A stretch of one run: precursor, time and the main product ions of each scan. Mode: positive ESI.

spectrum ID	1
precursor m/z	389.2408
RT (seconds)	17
m/z	Relative
389.2414	1000
315.2273	106
236.0359	51
327.9176	51
261.9272	42
387.2436	41
386.1861	38
239.1430	34
231.9880	34
172.9267	33
299.8382	32
160.1319	31
182.2129	31
225.0913	31
299.0771	31
299.9853	31
315.2813	31
141.0345	30
166.9480	30
295.9808	30
298.9549	29
333.0512	29
176.0417	29
207.9940	29
330.8994	29
332.0641	29
245.9521	28
202.8325	27
END

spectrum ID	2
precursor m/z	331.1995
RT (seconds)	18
m/z	Relative
331.1989	1000
273.0357	55
203.0534	43
166.9088	33
259.0914	33
326.3164	31
116.8390	29
244.9268	29
84.0716	28
249.0112	28
240.9979	27
244.0151	27
106.0682	27
109.9523	27
210.9679	27
178.0572	25
238.0398	25
260.8402	25
156.0762	24
176.0922	24
152.9738	24
235.9871	23
246.0399	23
274.0561	23
279.7020	23
298.1491	23
110.9961	23
200.1042	23
END

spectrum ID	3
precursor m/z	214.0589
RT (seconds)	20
m/z	Relative
174.9978	1000
117.0757	982
138.1169	963
168.0315	945
152.0791	926
198.0739	908
133.0355	889
153.0352	889
75.0488	852
169.0262	852
156.0311	833
154.0861	815
170.0446	797
175.1005	797
156.0809	759
152.0153	741
166.0946	741
151.0378	704
116.0744	667
128.0650	667
151.0794	648
214.0578	630
128.9855	556
171.0920	556
212.0908	556
142.1192	537
113.0539	389
169.1245	389
END

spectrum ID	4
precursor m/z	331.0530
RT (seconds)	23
m/z	Relative
118.0636	1000
331.0555	970
188.0712	539
130.0886	361
222.0920	343
296.9921	343
149.0632	337
314.0985	337
121.0998	320
184.0660	302
192.0730	302
166.0921	296
158.9105	290
202.9915	290
132.0777	284
200.1153	284
299.1465	284
201.1245	278
287.0586	278
132.1018	272
173.1232	266
214.1215	260
304.1165	260
95.0871	254
197.0613	254
209.1190	254
123.0457	249
172.0043	249
END

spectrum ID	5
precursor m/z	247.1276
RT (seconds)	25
m/z	Relative
247.1297	1000
229.1141	709
212.0937	682
160.0615	563
116.0700	536
146.0583	491
120.0661	482
199.1115	482
201.0172	482
229.1403	455
118.0834	446
229.0138	446
130.0477	436
185.0609	436
245.0968	436
110.0232	427
137.0222	418
200.1406	418
132.0983	409
227.0784	409
116.0185	400
138.0491	400
193.0865	400
228.9716	400
159.0786	391
183.0414	391
230.0973	391
184.0978	382
END

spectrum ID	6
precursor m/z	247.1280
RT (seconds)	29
m/z	Relative
247.1260	1000
212.0906	381
229.1210	356
245.1007	304
143.1197	283
103.0524	278
174.1485	278
133.1006	273
184.0973	268
201.1279	268
204.0959	253
211.1065	247
110.0294	242
126.0014	237
190.0922	237
131.0003	232
135.0284	232
171.1147	232
203.0453	232
204.0589	232
78.0065	227
160.0590	222
169.0856	211
232.1050	211
240.1228	211
120.0769	206
155.0011	206
228.0811	206
END

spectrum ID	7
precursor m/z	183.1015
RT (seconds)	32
m/z	Relative
181.0725	1000
183.1008	890
181.1692	737
111.0211	517
138.0654	508
126.1221	458
122.0542	381
89.0574	373
164.9833	373
181.0463	373
176.0656	356
121.9883	347
124.0521	347
109.0588	339
157.1118	339
139.0352	322
125.0560	313
146.0294	313
116.9658	263
136.0733	246
170.9045	237
166.0099	127
END

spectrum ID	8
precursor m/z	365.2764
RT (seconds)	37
m/z	Relative
232.1509	1000
206.1023	724
363.2254	698
158.9204	658
321.1990	658
191.0207	618
205.0978	605
176.8004	592
143.1292	579
208.0640	579
140.9967	566
160.1320	553
149.0607	526
155.9813	487
232.0716	487
274.0261	487
326.1075	487
120.0813	474
173.0497	474
347.3070	474
237.0672	447
363.2671	434
142.1238	421
348.3239	421
229.1131	408
303.1349	408
347.1623	408
350.2915	408
END

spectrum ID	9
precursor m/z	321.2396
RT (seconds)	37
m/z	Relative
228.9687	1000
275.1737	465
132.0799	457
189.8672	425
245.0698	409
259.0367	378
173.0393	370
176.8983	362
205.0950	362
188.1272	354
126.9638	346
131.0024	346
230.9633	323
321.2407	323
152.1403	315
229.1251	315
319.1194	315
246.9801	307
148.0250	228
132.1051	142
290.2925	39
END

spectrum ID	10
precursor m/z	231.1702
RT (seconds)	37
m/z	Relative
231.1685	1000
183.1111	436
229.1550	356
132.1008	345
190.9575	298
184.1150	291
229.1131	265
211.1112	251
192.0564	225
173.0786	215
116.0700	207
155.1151	196
174.0224	189
201.1413	189
107.0830	175
150.0683	175
160.1320	175
131.0026	171
151.0377	171
167.0783	167
211.0023	167
211.0631	167
216.0506	167
180.9901	164
133.1778	160
188.1178	160
199.0104	156
229.0879	156
END

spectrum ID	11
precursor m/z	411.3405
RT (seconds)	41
m/z	Relative
409.3293	1000
245.9959	508
353.2513	389
134.1187	357
140.9920	349
333.2075	341
268.1641	317
160.1319	294
218.1706	286
229.0197	278
349.0931	278
351.2456	270
336.0872	254
373.2382	254
320.0871	246
310.0167	230
226.0657	175
159.0735	48
END

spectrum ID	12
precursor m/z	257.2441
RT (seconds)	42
m/z	Relative
255.0800	1000
239.1471	729
136.9335	625
215.2001	531
115.0366	521
199.1085	511
214.0310	511
223.0516	511
115.0900	500
166.0559	500
111.0462	469
178.1153	448
167.0910	438
145.0497	417
112.0256	406
213.9844	386
181.0649	375
219.2094	375
168.9225	365
207.0976	302
239.1983	302
242.1405	135
END

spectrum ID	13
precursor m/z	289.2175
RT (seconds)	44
m/z	Relative
273.2169	1000
160.1306	851
160.1067	553
218.0706	553
229.0768	521
160.0564	511
163.0436	500
230.9663	500
157.1616	479
158.1261	479
200.0926	479
202.0991	479
228.9714	479
229.0178	447
287.2774	436
130.1180	415
213.1584	404
139.0399	383
147.0508	383
270.1328	383
179.0731	372
289.2135	362
162.0668	330
231.0873	330
243.0581	330
131.0048	309
213.1091	170
196.0148	128
END

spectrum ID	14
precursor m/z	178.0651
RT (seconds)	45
m/z	Relative
120.1096	1000
129.1138	718
159.0750	473
100.0900	206
161.0550	202
112.0278	188
113.0623	188
151.1306	184
167.1348	184
108.8780	181
125.0270	181
121.0186	177
160.0388	177
153.1385	170
130.9980	155
141.1392	155
176.1500	152
142.1193	141
111.1029	137
116.0421	130
131.0139	130
149.0291	119
149.0121	116
176.1315	112
125.0893	54
161.1080	51
160.0740	40
END

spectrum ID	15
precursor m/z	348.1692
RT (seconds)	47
m/z	Relative
218.1765	1000
302.0211	289
185.0784	284
139.1267	274
160.1322	269
100.0721	259
289.0071	254
100.0402	249
179.0754	229
213.1614	224
329.1910	219
346.1618	219
248.0728	214
289.0545	214
331.3067	199
168.0340	189
288.1214	189
274.9657	184
287.1460	184
142.1238	179
332.9896	179
172.9581	174
272.7460	174
259.0270	159
291.1561	154
248.1449	104
219.1712	65
END

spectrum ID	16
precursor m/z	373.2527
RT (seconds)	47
m/z	Relative
256.0091	1000
133.0859	981
261.1259	981
213.1062	800
307.2337	800
241.1723	781
365.2611	781
313.1853	691
358.1494	673
132.9895	618
221.0372	618
211.8936	581
176.1263	509
195.0603	509
103.0564	491
253.0563	145
END

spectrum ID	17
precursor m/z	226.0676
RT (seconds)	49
m/z	Relative
226.0672	1000
179.9875	530
100.9960	496
189.0647	427
151.0500	393
90.0442	376
145.9308	376
147.1088	376
145.9717	367
209.1563	367
105.0295	308
120.0748	308
180.0195	308
136.0687	299
204.9725	299
211.1036	273
152.9613	265
183.1114	239
114.0527	222
153.2002	154
END

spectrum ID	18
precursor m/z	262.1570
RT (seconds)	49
m/z	Relative
243.1337	1000
132.0994	807
202.0653	559
218.0385	548
132.1234	538
173.0472	527
227.0484	516
130.0636	505
181.0062	505
245.1197	505
208.1330	462
163.0641	452
188.9799	452
216.1238	452
229.0228	452
235.2262	452
186.0713	441
170.9306	419
197.1245	419
204.0447	387
220.0768	376
113.0751	365
243.2321	344
205.0979	323
168.9770	312
226.1197	301
130.0477	247
220.1240	247
END

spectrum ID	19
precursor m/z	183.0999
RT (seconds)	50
m/z	Relative
183.0976	1000
181.0716	724
141.9602	304
127.0400	293
139.0751	293
167.0654	287
102.0929	265
170.9904	260
181.1721	221
93.8993	215
155.0680	215
123.0809	204
125.0293	204
157.9886	177
181.0490	171
165.0868	166
129.0668	72
END

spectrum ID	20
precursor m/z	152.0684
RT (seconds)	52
m/z	Relative
152.0684	1000
104.0366	615
112.0273	615
136.1059	444
110.0580	373
133.0493	325
128.9855	296
111.0222	290
135.1024	284
150.0757	260
150.1293	213
136.0780	207
150.0123	195
END

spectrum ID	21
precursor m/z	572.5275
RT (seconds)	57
m/z	Relative
526.5076	1000
535.2745	600
371.0656	567
539.2092	544
312.1124	500
509.0553	489
502.0213	478
371.1155	467
260.9655	456
372.9657	456
422.0965	444
229.1193	400
266.1346	400
479.0887	389
419.0030	378
376.0544	344
509.7021	333
537.5745	333
383.0798	322
503.6502	311
509.4011	267
302.0758	244
381.9472	244
551.1277	178
424.1024	133
489.5169	56
END

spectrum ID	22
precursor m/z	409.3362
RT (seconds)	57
m/z	Relative
127.0804	1000
179.0569	921
199.0469	882
205.0979	843
257.7316	843
318.9916	843
218.1721	804
138.0888	784
185.0933	784
207.0978	784
369.2352	784
266.1150	745
319.0840	745
188.0699	725
144.0784	667
199.0750	667
277.1183	647
325.1129	647
317.1531	608
219.1831	569
231.1026	549
345.1741	529
366.2128	470
164.9143	196
END

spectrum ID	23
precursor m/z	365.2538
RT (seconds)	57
m/z	Relative
160.1329	1000
207.1092	686
161.1359	616
217.1138	616
115.0325	570
201.1441	546
231.1661	511
289.9994	488
136.9988	453
232.1512	442
160.0968	430
188.0672	430
131.0049	372
251.0817	360
348.3277	360
231.1026	326
272.2074	267
END

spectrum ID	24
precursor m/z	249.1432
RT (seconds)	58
m/z	Relative
247.0490	1000
109.1066	746
131.0209	746
216.0711	746
172.0381	683
138.9930	667
187.9772	603
247.0771	571
180.9526	508
228.9686	460
232.0717	428
END

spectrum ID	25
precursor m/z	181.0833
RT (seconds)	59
m/z	Relative
165.0626	1000
133.0768	750
116.1022	568
124.0512	545
136.0733	523
163.0133	489
159.9634	466
125.0538	432
97.9671	420
118.0423	409
165.0881	398
91.0536	352
142.0290	148
END

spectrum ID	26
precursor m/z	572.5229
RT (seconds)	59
m/z	Relative
526.5117	1000
451.0795	561
500.3637	517
456.0171	505
143.1150	450
223.1133	450
325.1273	439
458.9541	439
319.0165	428
526.9958	428
130.0500	406
341.1521	406
414.7688	396
420.1238	396
251.0060	363
394.3086	363
475.9058	363
552.8809	363
308.9561	330
392.0317	319
330.2356	176
END

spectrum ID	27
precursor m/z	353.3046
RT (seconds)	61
m/z	Relative
353.3014	1000
351.2816	837
218.1925	347
263.0786	340
187.0289	319
160.1318	312
337.0111	312
289.1224	305
142.1263	291
131.0847	277
218.1732	277
235.1073	277
196.8964	262
294.2512	262
293.0269	248
257.2399	227
136.0710	213
174.1065	213
259.0721	206
281.0948	177
292.0229	177
302.2694	170
251.0408	113
295.0916	78
END

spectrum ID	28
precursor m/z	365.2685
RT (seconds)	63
m/z	Relative
232.1569	1000
160.1321	869
151.0159	803
160.9164	750
319.0452	710
233.1677	684
267.0674	684
221.1085	605
161.1333	592
233.1464	592
244.9922	566
234.1624	553
221.0227	513
228.0332	500
205.0952	487
232.1174	487
319.0737	474
319.1057	474
363.1197	474
174.8979	461
181.0974	461
232.1811	461
181.0760	448
253.1137	369
188.0674	316
326.6868	316
232.7910	197
END

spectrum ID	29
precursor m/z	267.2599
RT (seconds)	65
m/z	Relative
131.0005	1000
204.0819	835
97.0632	703
177.0047	583
188.0674	561
179.9796	527
265.0191	527
145.0596	505
142.9675	494
239.0388	494
250.1431	494
238.1074	483
208.0298	461
236.1002	461
221.0316	439
116.9638	428
120.0792	428
187.1134	417
159.1038	396
161.0931	396
206.0997	374
208.0585	374
174.9901	363
177.1051	352
207.0092	352
207.0975	297
205.0924	176
END

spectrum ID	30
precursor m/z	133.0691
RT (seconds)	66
m/z	Relative
112.0278	1000
115.0496	328
111.9731	293
94.0170	281
130.1635	281
122.0147	264
113.9678	247
114.0102	247
104.8501	241
111.0212	218
130.9978	195
131.0346	178
118.0229	109
113.0624	75
END

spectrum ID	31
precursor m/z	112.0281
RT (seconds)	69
m/z	Relative
112.0264	1000
96.0794	831
93.0450	763
109.9189	712
END

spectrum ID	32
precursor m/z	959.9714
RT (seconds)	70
m/z	Relative
586.9652	1000
517.1014	961
655.9276	901
294.8386	882
539.7820	843
693.7357	804
206.0966	725
646.0617	647
946.1149	569
952.0803	471
955.7929	471
957.9968	431
905.1211	392
709.0623	353
730.8697	353
957.1900	294
951.4602	274
767.9457	216
653.6461	196
927.2672	98
END

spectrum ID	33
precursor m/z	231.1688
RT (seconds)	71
m/z	Relative
231.1696	1000
116.0712	464
229.1206	445
183.1131	416
229.1564	344
211.0139	302
229.0198	278
196.0985	268
115.1072	244
163.0158	234
192.9786	234
167.9876	230
202.0087	225
145.9669	220
118.0812	206
229.0893	201
180.8803	191
213.1237	191
109.9418	187
191.9736	187
153.0893	177
173.0733	172
229.2306	163
143.9494	158
211.1296	148
138.0888	134
198.0486	24
215.9658	24
END

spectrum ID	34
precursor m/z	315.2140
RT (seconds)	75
m/z	Relative
221.0354	1000
176.1000	962
175.0242	906
134.0704	887
187.8054	887
131.0024	811
313.1767	811
203.1418	774
300.1902	754
242.9933	736
187.0697	698
188.0673	698
275.0089	698
259.0945	660
253.1136	641
209.1507	585
300.0971	585
189.1222	547
197.0752	528
182.9526	509
228.8784	208
END

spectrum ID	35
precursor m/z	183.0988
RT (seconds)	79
m/z	Relative
183.1007	1000
141.9594	278
165.0882	252
137.0978	235
125.0538	205
153.0525	205
181.0751	205
95.0871	197
149.1750	197
123.0832	192
171.7955	171
179.1448	171
165.0498	162
181.1348	154
124.0499	145
156.0759	124
155.0631	98
163.1328	56
156.1554	47
END

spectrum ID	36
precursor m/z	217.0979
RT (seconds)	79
m/z	Relative
217.1010	1000
159.0912	414
183.0973	369
161.0703	350
208.1129	350
141.0961	312
209.0614	293
144.0821	287
183.1168	280
181.0919	274
151.0769	261
199.1003	261
132.0846	236
209.9775	236
198.1775	229
159.0711	223
169.0831	217
215.0654	127
147.0992	96
END

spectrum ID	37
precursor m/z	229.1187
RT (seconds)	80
m/z	Relative
183.1106	1000
118.0837	552
116.0674	532
211.1239	411
227.1728	339
166.0895	234
81.0465	222
227.0249	218
185.1205	210
155.0631	198
190.9564	198
167.0728	190
115.0347	173
209.0603	169
209.1247	169
118.9478	165
222.7984	165
146.9279	153
222.1364	153
135.9364	141
199.0084	141
190.9768	137
137.0152	129
213.1500	129
122.1510	121
182.8530	121
184.1161	121
211.0114	105
END

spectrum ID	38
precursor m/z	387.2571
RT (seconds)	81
m/z	Relative
160.1314	1000
257.0293	960
244.2450	880
237.0673	667
370.7628	653
160.1548	640
298.9949	627
294.9413	586
155.0854	573
231.0936	560
354.2361	560
252.1045	533
300.0385	506
255.2838	493
372.1993	493
327.2048	480
371.1959	467
239.7746	387
256.8666	387
331.0426	387
297.0744	360
296.2175	293
379.3883	280
384.1985	280
385.0766	240
246.7770	173
384.4208	173
232.1021	160
END

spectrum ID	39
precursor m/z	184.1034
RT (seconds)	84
m/z	Relative
184.1001	1000
165.0893	986
128.0133	875
99.0535	806
159.9726	778
112.0279	750
123.0457	750
141.1222	709
156.0386	681
137.0176	611
173.0578	611
125.9814	583
123.0766	556
147.0679	556
181.0839	542
165.9741	528
155.0706	472
144.9924	431
113.9635	375
182.1728	236
143.9567	125
END

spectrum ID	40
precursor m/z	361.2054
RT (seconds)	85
m/z	Relative
102.0910	1000
325.0843	891
232.0899	859
230.1265	828
338.0971	812
343.1252	812
295.2010	797
253.1832	766
267.0574	703
301.1736	703
305.1411	688
299.9454	672
163.0768	656
237.1255	656
345.2555	609
221.0847	578
197.1283	562
167.0706	547
232.0687	547
192.8654	531
203.0595	531
348.2833	516
344.1729	469
283.1237	422
305.7602	422
148.0905	406
341.2109	391
304.2067	375
END

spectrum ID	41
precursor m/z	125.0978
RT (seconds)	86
m/z	Relative
106.0169	1000
107.0628	917
123.0743	917
96.0228	750
110.9771	667
END

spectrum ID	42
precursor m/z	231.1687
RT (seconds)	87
m/z	Relative
231.1712	1000
183.1136	769
118.0856	557
229.1486	552
229.1165	443
213.1674	339
113.9657	231
139.0353	231
229.0831	231
203.0029	222
190.9714	217
211.0083	213
221.1084	213
132.1017	208
188.9827	208
229.0229	208
163.8886	204
197.1507	195
123.0501	186
188.0509	186
116.0690	181
212.0155	181
155.1078	172
164.9757	172
128.9720	167
144.8894	163
209.0615	163
184.1146	158
END

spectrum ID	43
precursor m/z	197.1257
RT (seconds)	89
m/z	Relative
136.0717	1000
158.0011	526
195.0827	526
106.0456	495
133.9529	495
107.0110	463
151.0354	463
112.9904	442
155.9839	389
139.0493	337
185.0230	316
139.9849	295
195.1939	211
110.9226	116
END

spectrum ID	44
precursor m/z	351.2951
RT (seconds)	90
m/z	Relative
160.1346	1000
179.0686	956
218.1762	889
141.9460	623
211.0458	611
335.2744	489
267.1582	456
297.1841	456
226.0001	445
349.1975	411
156.1430	378
289.0615	367
313.3476	200
137.0991	67
END

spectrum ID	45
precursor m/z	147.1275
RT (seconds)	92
m/z	Relative
129.1154	1000
138.1155	429
130.1225	321
110.0064	230
120.1100	220
102.0567	193
128.9899	182
102.0909	142
130.9980	142
119.0237	135
110.9791	98
131.9313	95
139.8341	41
END

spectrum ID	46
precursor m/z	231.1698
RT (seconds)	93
m/z	Relative
231.1697	1000
203.1785	289
114.0973	258
172.9215	249
185.1672	240
133.1042	227
137.9438	227
118.0898	222
155.1075	222
111.0442	218
132.1004	213
204.1129	209
99.1208	204
183.1221	204
209.0699	196
213.1760	196
104.9540	187
181.0891	187
229.0132	187
162.9852	182
192.9730	182
185.0012	178
136.9801	169
191.9707	169
94.0652	164
146.9712	164
213.0249	151
229.0876	151
END

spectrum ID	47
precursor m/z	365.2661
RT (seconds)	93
m/z	Relative
365.2655	1000
161.1333	258
142.1214	163
309.1868	154
160.1313	145
307.8969	142
167.0654	134
277.1248	134
308.0226	134
146.0630	128
289.1087	128
323.1171	125
232.1527	119
305.0470	119
142.9697	113
244.9919	107
111.0798	104
138.1449	89
208.0726	89
281.0679	86
322.3485	50
244.2480	15
END

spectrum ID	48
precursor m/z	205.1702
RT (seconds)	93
m/z	Relative
188.0773	1000
144.0568	550
186.9583	440
131.9610	385
189.0810	376
144.0759	339
189.0318	321
158.1386	312
171.0372	248
END

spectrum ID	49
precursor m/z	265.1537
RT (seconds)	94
m/z	Relative
221.0364	1000
167.1943	664
237.1257	545
258.1569	527
130.0501	509
227.0966	509
172.0044	482
243.9715	464
120.0792	455
177.0038	455
249.1526	436
130.9994	418
209.0759	418
249.1059	400
157.9662	391
245.0670	391
221.2091	373
263.1444	373
148.0373	354
175.9945	354
134.9984	345
167.0708	345
239.0387	318
265.1501	282
239.1465	255
109.1025	236
249.0552	200
262.2531	173
END

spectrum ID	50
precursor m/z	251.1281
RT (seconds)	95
m/z	Relative
196.0486	1000
142.9651	828
191.1062	688
125.0984	641
149.0633	594
191.0732	547
207.9695	547
232.0780	547
239.8101	78
END

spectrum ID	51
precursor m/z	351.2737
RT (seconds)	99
m/z	Relative
238.0981	1000
161.1107	773
160.1321	742
210.0092	727
209.0471	667
349.2646	667
313.1751	636
190.0073	606
297.0710	606
228.9761	576
110.0921	561
333.2842	561
133.0837	500
173.0398	500
237.9875	500
182.9203	485
218.1757	485
278.9702	455
281.1016	455
194.1194	349
265.0385	273
END

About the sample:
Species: Homo sapiens
MS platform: maXis
Study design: Skin swabs from many body sites of two healthy volunteers were analysed by LC-MS/MS to map the molecular composition of the skin surface in 3D. Beauty products used by the subjects and blanks are also included.
This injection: clinical group: healthy; extract: ethanol-water (1:1); material: skin swab; method: electrospray ionization (positive), C18 reverse phase, maXis Impact
Data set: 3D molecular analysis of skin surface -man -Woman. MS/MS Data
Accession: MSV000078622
